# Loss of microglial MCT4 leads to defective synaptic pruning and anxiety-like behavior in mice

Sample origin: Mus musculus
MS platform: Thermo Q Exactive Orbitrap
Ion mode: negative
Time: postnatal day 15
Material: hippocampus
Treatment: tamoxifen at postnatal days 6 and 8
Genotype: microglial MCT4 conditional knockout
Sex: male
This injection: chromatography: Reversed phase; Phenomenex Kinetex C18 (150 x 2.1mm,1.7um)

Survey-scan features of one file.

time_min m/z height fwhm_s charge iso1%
1.52 103.013 9.9e4 33 - -
1.52 229.929 1.9e4 43 - -
1.52 100.002 1.5e4 61 - -
1.52 246.887 7.0e3 26 - -
1.52 176.933 5.3e3 38 - -
1.52 122.958 4.7e3 12 - -
1.52 131.045 4.7e3 5 - -
1.52 162.917 4.6e3 9 - -
1.52 135.055 4.5e3 17 - -
1.52 214.984 4.4e3 7 - -
1.52 94.003 4.0e3 5 - -
1.53 196.943 4.4e4 44 - -
1.53 169.908 3.2e4 41 - -
1.53 109.940 1.2e4 24 - -
1.53 187.918 7.8e3 9 - -
1.53 166.930 6.6e3 37 - -
1.53 146.996 6.3e3 27 - -
1.53 216.991 6.0e3 38 - -
1.53 211.904 5.5e3 19 - -
1.53 145.050 4.9e3 11 - -
1.53 144.110 4.8e3 12 - -
1.53 252.917 4.6e3 10 - -
1.53 138.018 4.4e3 4 - -
1.53 171.923 4.3e3 4 - -
1.53 299.098 4.1e3 4 - -
1.53 149.045 4.0e3 6 - -
1.53 270.926 3.9e3 6 - -
1.53 131.983 3.2e3 4 - -
1.54 218.967 3.5e3 6 - -
1.55 94.982 4.6e3 7 - -
1.55 116.931 4.5e3 7 - -
1.55 158.958 4.2e3 11 - -
1.55 184.949 3.7e3 6 - -
1.56 234.944 8.2e3 44 - -
1.57 293.891 3.6e3 6 - -
1.57 212.916 1.4e4 47 - -
1.57 220.929 9.3e3 22 - -
1.57 281.910 7.8e3 17 - -
1.57 274.883 4.9e3 28 - -
1.57 135.019 4.2e3 8 - -
1.57 128.045 4.0e3 8 - -
1.57 116.078 3.7e3 10 - -
1.57 309.941 3.2e3 5 - -
1.58 193.962 4.6e4 43 - -
1.58 224.938 3.7e4 46 - -
1.58 135.956 2.7e4 29 - -
1.58 132.943 2.2e4 28 - -
1.58 211.918 2.2e4 27 - -
1.58 194.960 1.4e4 29 - -
1.58 262.939 1.2e4 24 - -
1.58 93.945 1.1e4 13 - -
1.58 164.968 8.1e3 50 - -
1.58 253.915 7.4e3 23 - -
1.58 192.933 6.8e3 36 - -
1.58 178.984 6.2e3 23 - -
1.58 202.028 5.9e3 4 - -
1.58 160.060 4.4e3 10 - -
1.58 96.055 4.3e3 11 - -
1.58 189.013 4.3e3 4 - -
1.58 125.023 3.8e3 6 - -
1.58 111.044 3.8e3 3 - -
1.59 210.921 3.2e4 43 - -
1.59 239.899 7.3e3 11 - -
1.59 295.925 7.0e3 25 - -
1.60 100.998 5.4e4 2 - -
1.60 99.990 7.1e3 9 - -
1.62 154.910 4.9e3 27 - -
1.63 228.964 2.0e4 53 - -
1.63 270.942 2.0e4 39 - -
1.63 152.915 1.6e4 17 - -
1.63 318.966 9.7e3 26 - -
1.63 248.924 9.2e3 11 - -
1.63 258.922 9.0e3 15 - -
1.63 272.938 7.7e3 26 - -
1.63 336.938 6.3e3 20 - -
1.63 267.895 6.2e3 7 - -
1.63 233.867 5.6e3 31 - -
1.63 188.979 4.4e3 21 - -
1.63 153.912 2.4e4 27 - -
1.63 196.905 2.3e4 26 - -
1.63 151.951 2.1e4 36 - -
1.63 197.903 2.1e4 28 - -
1.63 304.950 1.4e4 17 - -
1.63 337.936 1.0e4 12 - -
1.63 186.953 8.7e3 27 - -
1.63 280.912 7.1e3 12 - -
1.63 217.011 6.8e3 34 - -
1.63 202.995 5.7e3 14 - -
1.63 203.982 4.9e3 5 - -
1.63 344.999 4.9e3 20 - -
1.63 294.927 4.5e3 12 - -
1.63 351.952 4.4e3 6 - -
1.63 306.946 4.1e3 4 - -
1.64 192.964 4.3e4 38 - -
1.64 215.913 2.1e4 23 - -
1.64 179.946 1.7e4 19 - -
1.64 134.938 8.3e3 34 - -
1.64 150.953 8.2e3 38 - -
1.64 234.987 4.2e3 3 - -
1.64 118.049 3.7e3 4 - -
1.65 91.930 3.3e4 27 - -
1.65 121.941 1.7e4 14 - -
1.65 199.918 8.3e3 16 - -
1.65 322.923 8.0e3 12 - -
1.65 106.917 6.7e3 35 - -
1.65 316.967 4.8e3 8 - -
1.65 171.923 4.5e3 6 - -
1.66 175.951 5.6e3 13 - -
1.67 242.911 1.1e4 15 - -
1.67 374.992 9.5e3 10 - -
1.67 240.968 8.8e3 9 - -
1.67 295.889 7.5e3 10 - -
1.67 148.938 6.2e3 12 - -
1.67 275.881 5.6e3 16 - -
1.67 121.914 4.9e3 10 - -
1.67 294.891 4.1e3 4 - -
1.67 339.927 4.0e3 5 - -
1.67 269.013 3.5e3 3 - -
1.68 135.030 3.9e4 3 - -
1.68 284.990 2.9e4 14 - -
1.68 107.925 2.2e4 15 - -
1.68 346.960 2.1e4 9 - -
1.68 360.976 1.6e4 11 - -
1.68 214.948 1.6e4 15 - -
1.68 290.934 1.5e4 13 - -
1.68 323.920 1.5e4 9 - -
1.68 165.931 1.5e4 10 - -
1.68 309.905 1.4e4 9 - -
1.68 108.922 1.4e4 16 - -
1.68 90.922 1.2e4 13 - -
1.68 173.994 1.2e4 36 - -
1.68 100.963 1.2e4 4 - -
1.68 341.893 1.0e4 10 - -
1.68 198.900 8.8e3 14 - -
1.68 208.949 8.8e3 12 - -
1.68 276.919 8.6e3 10 - -
1.68 308.907 8.4e3 11 - -
1.68 216.991 8.2e3 12 - -
1.68 218.998 7.9e3 11 - -
1.68 202.979 7.2e3 12 - -
1.68 218.982 5.8e3 10 - -
1.68 208.945 5.6e3 10 - -
1.68 240.981 5.5e3 8 - -
1.68 114.979 5.1e3 2 - -
1.68 160.060 5.0e3 4 - -
1.68 191.946 4.5e3 6 - -
1.68 380.944 4.4e3 4 - -
1.69 257.924 6.9e4 27 - -
1.69 243.909 6.5e4 12 - -
1.69 158.977 5.2e4 16 1 11
1.69 128.958 4.9e4 9 - -
1.69 106.927 4.1e4 13 - -
1.69 256.959 3.2e4 11 - -
1.69 270.975 3.2e4 19 - -
1.69 89.924 2.9e4 9 - -
1.69 118.925 2.4e4 8 - -
1.69 256.927 1.9e4 34 - -
1.69 332.945 1.9e4 8 - -
1.69 351.915 1.5e4 7 - -
1.69 318.929 1.4e4 6 - -
1.69 378.949 1.2e4 9 - -
1.69 91.920 1.2e4 14 - -
1.69 327.878 1.0e4 7 - -
1.69 356.907 8.4e3 9 - -
1.69 247.934 7.2e3 8 - -
1.69 311.896 6.7e3 5 - -
1.69 188.962 5.9e3 9 - -
1.69 246.936 5.5e3 9 - -
1.69 314.860 5.2e3 4 - -
1.69 369.925 5.0e3 7 - -
1.70 156.990 6.5e4 9 - -
1.70 90.932 6.2e4 10 - -
1.70 164.020 5.9e4 2 - -
1.70 215.128 5.0e4 2 - -
1.70 142.974 4.5e4 9 - -
1.70 143.070 3.8e4 26 - -
1.70 124.050 3.8e4 62 - -
1.70 92.927 2.2e4 16 - -
1.70 365.931 1.9e4 7 - -
1.70 242.943 1.7e4 9 - -
1.70 215.092 1.6e4 10 - -
1.70 350.918 1.6e4 6 - -
1.70 288.947 1.4e4 11 - -
1.70 337.900 1.3e4 6 - -
1.70 379.946 1.2e4 10 - -
1.70 342.891 1.1e4 7 - -
1.70 217.013 1.0e4 13 - -
1.70 336.902 9.4e3 6 - -
1.70 136.931 9.2e3 15 - -
1.70 355.909 9.0e3 8 - -
1.70 393.962 8.6e3 9 - -
1.70 328.875 8.1e3 8 - -
1.70 120.922 7.5e3 19 - -
1.70 260.902 7.4e3 9 - -
1.70 216.994 7.2e3 4 - -
1.70 213.934 6.7e3 27 - -
1.70 392.965 6.2e3 9 - -
1.70 290.943 6.1e3 3 - -
1.70 316.978 6.0e3 9 - -
1.70 313.862 5.9e3 3 - -
1.70 210.937 5.7e3 6 - -
1.70 190.967 5.6e3 6 - -
1.70 145.051 5.5e3 2 - -
1.70 232.869 5.2e3 13 - -
1.70 133.039 5.1e3 6 - -
1.70 234.987 4.7e3 3 - -
1.70 130.991 1.9e4 2 - -
1.70 132.055 1.5e4 4 - -
1.70 199.097 1.0e4 8 - -
1.70 145.086 1.0e4 4 - -
1.70 215.010 1.0e4 7 - -
1.70 238.912 8.8e3 6 - -
1.70 283.155 7.2e3 5 - -
1.70 325.912 6.4e3 12 - -
1.70 156.065 5.2e3 17 - -
1.71 159.101 5.4e4 2 - -
1.71 183.102 2.9e4 3 - -
1.71 133.051 2.2e4 3 - -
1.71 159.938 1.1e4 7 - -
1.71 243.123 7.4e3 3 - -
1.72 157.086 6.5e4 6 - -
1.72 149.936 5.6e4 9 - -
1.72 229.144 5.5e4 2 - -
1.72 160.934 4.4e4 6 1 16
1.72 123.055 3.5e4 55 - -
1.72 192.928 3.3e4 8 - -
1.72 301.165 1.6e4 2 - -
1.72 164.926 1.6e4 18 - -
1.72 116.932 1.3e4 3 - -
1.72 99.044 1.3e4 27 - -
1.72 211.097 1.1e4 2 - -
1.72 187.097 1.1e4 6 - -
1.72 255.123 9.2e3 3 - -
1.72 257.139 8.2e3 4 - -
1.72 197.081 7.6e3 3 - -
1.72 261.914 7.5e3 4 - -
1.72 147.920 7.3e3 7 - -
1.72 237.974 7.1e3 16 - -
1.72 219.851 6.1e3 10 - -
1.72 164.949 5.6e3 9 - -
1.72 153.922 5.4e3 5 - -
1.73 227.128 2.6e4 4 - -
1.73 158.938 1.8e4 9 - -
1.73 225.113 1.2e4 4 - -
1.73 273.134 6.8e3 6 - -
1.73 299.150 5.5e3 4 - -
1.73 130.956 5.3e3 4 - -
1.74 234.064 8.1e4 1 - -
1.74 140.985 7.5e4 56 - -
1.74 173.117 6.7e4 3 1 9
1.74 115.919 6.1e4 9 1 13
1.74 158.911 5.3e4 6 - -
1.74 244.997 2.6e4 2 - -
1.74 127.075 1.5e4 10 - -
1.74 239.128 6.6e3 2 - -
1.75 185.117 7.8e4 3 - -
1.75 167.019 6.8e4 3 - -
1.75 247.072 6.4e4 2 - -
1.75 213.025 6.2e4 3 - -
1.75 129.054 6.1e4 26 - -
1.75 82.039 6.0e4 21 - -
1.75 160.910 5.1e4 6 - -
1.75 159.084 2.0e4 3 - -
1.75 120.019 1.5e4 2 - -
1.75 197.117 1.3e4 3 - -
1.75 100.990 1.1e4 4 - -
1.75 228.040 1.1e4 2 - -
1.75 253.144 9.1e3 3 - -
1.75 159.065 9.1e3 5 - -
1.75 115.002 8.7e3 11 - -
1.75 229.037 7.2e3 2 - -
1.75 126.055 7.1e3 9 - -
1.75 169.122 7.0e3 4 - -
1.75 281.141 6.2e3 3 - -
1.75 124.039 6.0e3 32 - -
1.75 111.044 4.9e3 3 - -
1.75 249.077 1.0e5 2 - -
1.75 196.994 6.1e4 1 - -
1.75 241.144 5.9e4 3 - -
1.75 315.181 4.3e4 2 - -
1.75 303.145 3.1e4 1 - -
1.75 185.081 1.9e4 4 - -
1.75 235.100 1.8e4 5 - -
1.76 255.088 1.0e5 2 2 25
1.76 269.139 8.3e4 1 - -
1.76 285.134 2.0e4 2 - -
1.76 253.111 9.9e3 3 - -
1.76 159.047 8.8e3 2 - -
1.76 183.065 6.8e3 3 - -
1.77 157.068 6.1e4 4 - -
1.77 199.133 4.2e4 3 - -
1.77 134.893 4.0e4 5 - -
1.77 161.063 2.6e4 4 - -
1.77 339.002 2.5e4 4 - -
1.77 369.228 1.7e4 3 - -
1.77 261.059 1.6e4 4 - -
1.77 209.111 1.5e4 5 - -
1.77 305.032 1.0e4 4 - -
1.77 131.070 9.9e3 22 - -
1.77 225.149 8.3e3 3 - -
1.77 158.126 7.9e3 36 - -
1.77 155.143 7.8e3 2 - -
1.77 279.127 7.8e3 2 - -
1.77 194.988 7.5e3 8 - -
1.77 261.025 7.5e3 10 - -
1.78 318.979 8.8e4 1 - -
1.78 245.150 7.7e4 1 - -
1.78 249.153 6.6e4 1 - -
1.78 225.007 1.3e4 3 - -
1.78 287.063 1.2e4 2 - -
1.78 137.023 1.1e4 17 - -
1.78 113.023 1.0e4 20 - -
1.78 128.052 9.3e3 15 - -
1.78 201.076 8.9e3 7 - -
1.78 133.990 5.2e3 2 - -
1.78 187.133 6.4e4 2 - -
1.78 114.933 4.6e4 10 - -
1.78 142.019 2.6e4 15 - -
1.78 177.094 1.8e4 4 - -
1.78 102.955 1.2e4 7 - -
1.78 113.988 9.5e3 10 - -
1.78 155.081 7.6e3 3 - -
1.79 243.160 8.9e4 2 - -
1.79 307.065 5.7e4 4 - -
1.79 139.075 5.0e4 2 - -
1.79 213.149 2.7e4 3 - -
1.79 112.986 2.2e4 12 - -
1.79 237.116 1.5e4 5 - -
1.79 155.070 1.3e4 15 - -
1.79 141.054 1.2e4 6 - -
1.79 203.055 8.8e3 2 - -
1.79 331.140 8.6e3 5 - -
1.79 134.951 8.0e3 3 - -
1.79 391.017 6.5e3 2 - -
1.80 345.049 8.9e4 9 1 19
1.80 363.060 8.4e4 3 1 21
1.80 267.072 7.0e4 5 - -
1.80 114.935 6.0e4 5 - -
1.80 76.968 5.8e4 7 - -
1.80 146.023 5.6e4 5 - -
1.80 118.925 4.8e4 12 - -
1.80 223.100 4.7e4 5 - -
1.80 175.079 4.6e4 5 - -
1.80 447.134 4.5e4 2 - -
1.80 222.065 4.3e4 5 - -
1.80 276.053 4.1e4 4 - -
1.80 281.088 3.7e4 5 - -
1.80 163.060 3.7e4 2 - -
1.80 171.138 3.3e4 20 - -
1.80 353.031 2.9e4 3 - -
1.80 162.099 2.9e4 10 - -
1.80 321.080 2.8e4 5 - -
1.80 367.031 2.8e4 3 - -
1.80 163.078 2.8e4 5 - -
1.80 223.045 2.6e4 5 - -
1.80 359.010 2.5e4 5 - -
1.80 93.000 2.4e4 6 - -
1.80 209.085 2.2e4 4 - -
1.80 201.113 2.1e4 2 - -
1.80 408.990 1.7e4 5 - -
1.80 185.154 1.7e4 17 - -
1.80 436.988 1.6e4 2 - -
1.80 381.047 1.5e4 4 - -
1.80 279.048 1.4e4 6 - -
1.80 380.050 1.4e4 3 - -
1.80 211.133 1.3e4 12 - -
1.80 251.112 1.2e4 4 - -
1.80 71.271 1.2e4 5 - -
1.80 219.175 1.2e4 16 - -
1.80 74.775 1.1e4 6 - -
1.80 381.102 1.0e4 2 - -
1.80 271.119 9.6e3 2 - -
1.80 167.070 9.3e3 6 - -
1.80 355.028 9.2e3 3 - -
1.80 163.075 8.7e3 3 - -
1.80 153.091 8.1e3 2 - -
1.80 122.023 8.0e3 8 - -
1.80 171.065 7.5e3 2 - -
1.80 162.018 7.3e3 2 - -
1.80 287.113 6.5e3 3 - -
1.80 377.076 6.4e4 3 1 18
1.80 152.967 5.3e4 6 - -
1.80 503.108 2.8e4 3 1 51
1.80 253.144 2.6e4 1 - -
1.80 125.899 2.5e4 2 - -
1.80 278.050 1.9e4 3 - -
1.80 227.164 1.6e4 4 - -
1.80 425.129 1.6e4 5 - -
1.80 150.001 1.4e4 5 - -
1.80 134.955 1.2e4 5 - -
1.80 257.103 1.1e4 5 - -
1.80 125.059 1.0e4 14 - -
1.80 289.129 1.0e4 2 - -
1.80 205.106 1.0e4 3 - -
1.80 269.175 9.6e3 4 - -
1.80 123.044 9.2e3 10 - -
1.80 142.050 8.6e3 22 - -
1.80 261.153 8.4e3 3 - -
1.82 409.988 1.4e4 6 - -
1.82 342.998 8.6e4 4 1 25
